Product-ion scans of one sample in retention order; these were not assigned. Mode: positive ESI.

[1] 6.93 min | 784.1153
184.0727 / 999, 185.0762 / 91

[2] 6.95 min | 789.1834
124.9996 / 34, 184.0732 / 999, 185.0762 / 352, 186.0776 / 205, 774.5950 / 43, 786.5973 / 57, 787.0914 / 33

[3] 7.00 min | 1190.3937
184.0746 / 158, 502.3470 / 40, 746.5857 / 138, 746.6309 / 68, 747.6087 / 51, 748.5995 / 52, 758.5741 / 108, 760.5978 / 79, 768.5876 / 41, 774.5801 / 95, 774.6185 / 178, 782.5714 / 112, 786.5967 / 996, 787.5964 / 446, 796.5848 / 106, 796.6235 / 92, 797.5820 / 103, 797.6331 / 62, 808.5911 / 999, 809.5810 / 250, 810.6075 / 149, 811.5977 / 45, 812.6004 / 38, 812.6223 / 88, 813.6132 / 114, 813.6375 / 46, 818.6085 / 48, 819.5929 / 79, 824.6192 / 102, 825.6169 / 39, 832.5873 / 78, 834.5859 / 57, 834.6122 / 117, 835.6234 / 45, 836.6376 / 46, 1173.7560 / 39

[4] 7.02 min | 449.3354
59.0623 / 486, 407.3557 / 27, 407.3712 / 117, 449.3404 / 999

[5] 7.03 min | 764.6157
184.0726 / 98, 387.2906 / 20, 579.5339 / 999, 623.5388 / 178

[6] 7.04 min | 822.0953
184.0714 / 334, 185.0756 / 40, 639.5334 / 25, 681.5820 / 91, 763.5219 / 30, 808.5812 / 68, 809.5888 / 45, 810.5907 / 35, 812.6176 / 669, 813.6207 / 999, 814.6226 / 574, 815.6222 / 39, 822.0913 / 44

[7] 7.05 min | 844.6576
184.0720 / 196, 785.5427 / 24, 786.6010 / 999

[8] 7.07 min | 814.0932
124.9995 / 51, 184.0728 / 999, 185.0758 / 292, 186.0771 / 63, 811.0217 / 34, 812.0262 / 31

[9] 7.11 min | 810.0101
184.0730 / 999, 626.5186 / 63, 651.5274 / 34, 725.5142 / 30, 750.5173 / 55, 762.6125 / 33, 775.5314 / 29, 784.5805 / 274, 785.5866 / 136, 808.0188 / 42

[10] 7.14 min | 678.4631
493.2639 / 22, 537.5239 / 281, 549.3140 / 70, 605.3688 / 94, 605.3986 / 36, 618.1813 / 39, 661.4371 / 999

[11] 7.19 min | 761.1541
124.9998 / 28, 184.0731 / 999, 185.0758 / 224, 186.0775 / 61, 743.6312 / 33

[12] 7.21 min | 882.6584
184.0703 / 103, 574.5038 / 25, 784.5858 / 22, 800.5443 / 25, 824.6217 / 999, 825.6467 / 25

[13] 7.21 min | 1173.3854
184.0716 / 39, 534.5191 / 307, 534.5505 / 44, 535.5255 / 439, 535.5433 / 88, 552.5290 / 268, 552.5498 / 67, 553.5366 / 89, 553.5648 / 134, 725.4998 / 307, 759.6295 / 52, 762.5933 / 999, 772.6246 / 105, 784.5654 / 266, 784.5820 / 345, 784.6227 / 53, 785.5817 / 106, 785.6272 / 53, 785.6549 / 160, 788.6042 / 80, 788.6378 / 160, 796.6275 / 54, 797.6397 / 161, 810.6171 / 108, 1173.3773 / 779

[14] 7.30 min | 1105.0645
184.0750 / 352, 264.2643 / 77, 534.5250 / 809, 535.5128 / 691, 535.5397 / 346, 552.5351 / 887, 553.5331 / 999, 722.5455 / 127, 788.6328 / 861, 789.6221 / 331, 810.6152 / 448, 814.6589 / 202, 833.6251 / 68, 957.6404 / 584, 957.6782 / 292, 957.6967 / 535, 1045.5638 / 305, 1087.7043 / 856, 1087.7448 / 389, 1087.7980 / 467, 1088.7263 / 311

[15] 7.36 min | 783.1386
184.0724 / 999, 185.0757 / 131, 600.5511 / 50, 641.5754 / 58, 642.5748 / 225, 724.5624 / 90, 781.0731 / 54

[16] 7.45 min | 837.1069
146.9809 / 89, 184.0727 / 104, 631.5660 / 97, 632.5696 / 124, 653.5439 / 448, 654.5500 / 632, 777.5324 / 481, 778.5439 / 999, 814.6298 / 78, 834.9336 / 45, 837.1184 / 169

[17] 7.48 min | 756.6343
184.0724 / 71, 236.2373 / 57, 264.2675 / 162, 558.5609 / 110, 560.5803 / 17, 576.5724 / 361, 594.5802 / 53, 615.5676 / 264, 738.6263 / 811, 756.6259 / 999

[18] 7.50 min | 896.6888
184.0736 / 69, 836.6102 / 21, 836.6345 / 27, 838.6297 / 999

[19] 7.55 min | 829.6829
184.0724 / 131, 646.4881 / 13, 770.4828 / 19, 770.5555 / 8, 811.6573 / 8, 821.6488 / 7, 824.6214 / 5, 827.0338 / 5, 829.6710 / 999

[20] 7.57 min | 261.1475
98.9754 / 999, 141.0073 / 109, 159.0269 / 174

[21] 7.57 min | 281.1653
93.0342 / 20, 121.0292 / 50, 122.0312 / 45, 123.0324 / 29, 149.0237 / 562, 150.0265 / 906, 151.0282 / 999, 205.0861 / 42, 206.0889 / 96, 207.0914 / 182, 281.1651 / 246

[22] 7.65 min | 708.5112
383.1419 / 11, 439.2091 / 12, 495.2661 / 67, 551.3282 / 85, 567.5579 / 27, 593.5172 / 10, 607.3883 / 144, 663.4456 / 416, 667.2369 / 26, 708.5092 / 999

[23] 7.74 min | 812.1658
146.9803 / 53, 184.0726 / 726, 185.0754 / 55, 607.5774 / 62, 626.5865 / 133, 627.5874 / 152, 628.5927 / 219, 629.5518 / 196, 629.5862 / 128, 652.6053 / 99, 653.6068 / 49, 750.5744 / 245, 751.5693 / 100, 751.5997 / 50, 752.5854 / 345, 753.5573 / 650, 776.5932 / 212, 777.5824 / 70, 777.6125 / 111, 787.6696 / 823, 788.6718 / 770, 789.6689 / 60, 809.6531 / 999, 810.6564 / 946, 812.1655 / 449

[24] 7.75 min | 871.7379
184.0725 / 118, 813.6847 / 999, 871.7386 / 230

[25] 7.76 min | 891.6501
262.0490 / 18, 626.5810 / 45, 750.5778 / 155, 790.6418 / 18, 804.5796 / 18, 809.6515 / 831, 891.6536 / 999

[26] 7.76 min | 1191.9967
184.0715 / 66, 750.5730 / 100, 787.6657 / 999, 788.6528 / 52, 788.6815 / 136, 789.6883 / 35, 809.6484 / 659, 810.6484 / 71, 810.6749 / 86, 811.6664 / 33, 813.7140 / 28, 814.6949 / 28, 825.6611 / 24, 826.6023 / 32, 835.6733 / 47, 836.6780 / 20, 837.7051 / 32

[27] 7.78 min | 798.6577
149.0224 / 172, 167.0351 / 47, 184.0721 / 338, 261.1483 / 35, 279.1576 / 94, 391.2850 / 999, 408.3062 / 56, 586.6121 / 22, 617.5919 / 23, 618.5944 / 23, 618.6306 / 28, 626.5740 / 37, 626.6006 / 46, 627.6064 / 35, 635.5955 / 23, 657.5665 / 53, 750.5436 / 36, 750.5762 / 157, 751.5840 / 47, 780.6514 / 113, 786.6182 / 65, 787.6688 / 820, 788.6749 / 240

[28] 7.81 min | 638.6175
59.0614 / 26, 215.1409 / 9, 223.0523 / 15, 279.1216 / 12, 282.2919 / 16, 335.1867 / 30, 338.2756 / 57, 339.2822 / 46, 340.2861 / 58, 341.3019 / 22, 453.1064 / 10, 509.1848 / 95, 565.2518 / 54, 602.5838 / 24, 603.5282 / 200, 620.5668 / 20, 620.5895 / 153, 620.6268 / 18, 621.3123 / 401, 621.5308 / 30, 638.6150 / 999

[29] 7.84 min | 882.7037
184.0726 / 66, 800.5526 / 30, 822.5565 / 44, 822.6273 / 34, 822.6609 / 23, 823.5600 / 88, 824.5515 / 88, 824.6507 / 999, 844.5546 / 26

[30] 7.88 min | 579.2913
301.1406 / 999, 579.2924 / 220

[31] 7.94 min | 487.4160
83.0876 / 17, 97.0742 / 46, 151.0757 / 45, 165.0929 / 290, 175.1129 / 37, 179.0636 / 50, 188.0774 / 25, 189.0872 / 64, 199.1077 / 78, 203.1055 / 299, 205.1203 / 106, 209.0751 / 107, 209.1013 / 54, 217.1107 / 14, 219.1379 / 55, 221.1230 / 55, 231.1434 / 14, 301.1349 / 48, 399.3438 / 18, 427.3492 / 390, 427.3904 / 76, 429.3706 / 634, 429.3962 / 38, 445.3669 / 283, 487.4095 / 999

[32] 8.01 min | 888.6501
184.0736 / 50, 705.5878 / 44, 767.6727 / 8, 783.7061 / 8, 787.6336 / 7, 801.6848 / 305, 806.6450 / 116, 823.6581 / 8, 823.7014 / 7, 824.6653 / 6, 828.6301 / 46, 829.5591 / 35, 829.5923 / 22, 830.5635 / 8, 830.6599 / 86, 888.6423 / 999

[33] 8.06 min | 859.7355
184.0750 / 307, 465.3451 / 106, 469.3498 / 46, 741.5652 / 99, 758.5471 / 73, 758.5819 / 155, 764.5204 / 86, 786.6059 / 72, 794.5375 / 149, 799.4753 / 51, 799.5455 / 59, 799.5674 / 51, 799.6271 / 243, 800.5375 / 37, 801.6766 / 999, 823.5864 / 82, 823.6744 / 184, 841.6182 / 38, 841.6920 / 39, 842.5892 / 81, 856.9414 / 34

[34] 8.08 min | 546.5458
59.0607 / 7, 89.0587 / 49, 133.0813 / 11, 151.0950 / 328, 247.2027 / 25, 291.2379 / 11, 333.2982 / 17, 347.3177 / 108, 428.3734 / 39, 529.3711 / 187, 546.5449 / 999

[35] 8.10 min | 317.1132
60.0472 / 19, 88.1140 / 35, 95.0880 / 24, 102.0936 / 13, 128.9574 / 42, 132.0643 / 7, 183.0928 / 25, 210.9898 / 27, 256.9596 / 90, 258.2495 / 60, 299.2068 / 22, 317.1177 / 999

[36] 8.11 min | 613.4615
245.1126 / 146, 301.1416 / 36, 312.2568 / 7, 313.2639 / 39, 313.2807 / 31, 314.2801 / 82, 335.1237 / 107, 335.1482 / 19, 335.2466 / 38, 339.2829 / 12, 339.3070 / 19, 340.2923 / 98, 413.2649 / 21, 488.0767 / 29, 578.5121 / 217, 578.5336 / 291, 596.5082 / 26, 596.5358 / 48, 613.4572 / 999

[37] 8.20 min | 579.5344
301.1402 / 999, 579.5343 / 122

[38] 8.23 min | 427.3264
88.1103 / 34, 105.0265 / 87, 121.0976 / 27, 121.1046 / 18, 139.1099 / 58, 149.0129 / 55, 149.1051 / 20, 162.9453 / 218, 184.0721 / 33, 185.1226 / 109, 203.1231 / 35, 222.0144 / 36, 262.9791 / 53, 264.2715 / 106, 301.1583 / 57, 315.2449 / 43, 341.1286 / 68, 341.1582 / 60, 344.9736 / 15, 383.1819 / 184, 410.2931 / 25, 418.3065 / 108, 418.3249 / 159, 418.8429 / 50, 427.3264 / 999

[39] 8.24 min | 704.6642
59.0624 / 77, 102.1308 / 32, 123.1142 / 24, 135.1117 / 21, 147.1143 / 17, 155.1079 / 33, 161.1242 / 13, 165.0938 / 23, 175.1439 / 9, 184.0668 / 19, 184.0832 / 19, 203.1744 / 35, 204.1775 / 35, 299.2065 / 37, 314.3434 / 38, 317.2052 / 63, 318.2101 / 76, 335.2015 / 36, 335.2202 / 199, 336.2236 / 97, 369.3463 / 46, 369.3582 / 166, 370.3539 / 225, 370.3833 / 10, 563.5615 / 25, 563.5851 / 25, 589.5192 / 26, 589.5654 / 60, 686.5550 / 9, 686.6714 / 37, 687.5095 / 28, 687.5435 / 37, 704.6616 / 999

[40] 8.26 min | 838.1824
654.6164 / 316, 655.6179 / 436, 778.6072 / 488, 779.6117 / 999, 836.0093 / 23, 838.1795 / 170

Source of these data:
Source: Mus musculus
Sample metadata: time: 16 weeks of age; strain: C57BL/6; material: plasma; treatment: high-fat diet
Title: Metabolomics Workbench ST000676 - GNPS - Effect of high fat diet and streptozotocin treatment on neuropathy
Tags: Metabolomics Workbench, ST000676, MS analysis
